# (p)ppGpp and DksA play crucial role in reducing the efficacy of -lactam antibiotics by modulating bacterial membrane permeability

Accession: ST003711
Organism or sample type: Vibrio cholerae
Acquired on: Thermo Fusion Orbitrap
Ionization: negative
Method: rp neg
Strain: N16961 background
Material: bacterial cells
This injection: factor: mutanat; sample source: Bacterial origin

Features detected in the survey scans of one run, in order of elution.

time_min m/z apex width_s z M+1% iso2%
0.73 176.936 8.1e4 5 - - -
0.73 270.911 7.3e4 5 - - -
0.73 216.929 7.0e4 7 - - -
0.73 162.842 5.7e4 9 - - -
0.73 203.799 5.7e4 9 - - -
0.73 126.905 5.6e4 5 - - -
0.73 164.839 4.9e4 7 - - -
0.76 237.062 1.9e5 7 - - -
0.76 565.048 1.5e5 14 1 19 4
0.76 213.017 8.2e4 7 - - -
0.76 290.100 7.9e4 5 - - -
0.76 179.056 6.8e4 7 - - -
0.79 606.075 9.4e5 11 1 17 -
0.79 233.078 5.5e5 7 - - -
0.79 177.040 4.4e5 7 - - -
0.79 173.057 2.4e5 5 - - -
0.79 435.045 1.7e5 7 1 13 68
0.79 184.986 1.7e5 21 - - -
0.79 168.991 7.3e4 12 - - -
0.79 166.975 4.8e4 11 - - -
0.79 255.060 4.0e4 7 - - -
0.79 234.999 3.7e4 5 - - -
0.82 377.086 3.1e6 7 1 13 32
0.82 558.065 2.2e6 7 1 17 4
0.82 387.115 1.9e6 7 1 14 2
0.82 322.045 9.7e5 7 1 9 -
0.82 341.109 4.6e5 7 1 12 -
0.82 426.022 2.6e5 11 1 9 -
0.82 105.019 2.4e5 7 - - -
0.82 439.086 2.3e5 7 1 14 4
0.82 618.086 1.4e5 7 - - -
0.82 404.105 1.0e5 5 - - -
0.82 665.146 8.2e4 5 - - -
0.82 445.073 8.2e4 7 - - -
0.82 687.107 7.5e4 5 - - -
0.82 460.205 7.4e4 7 - - -
0.82 149.045 6.5e4 5 - - -
0.82 711.221 5.3e4 7 1 36 -
0.82 459.045 5.0e4 5 - - -
0.82 201.088 4.9e4 5 - - -
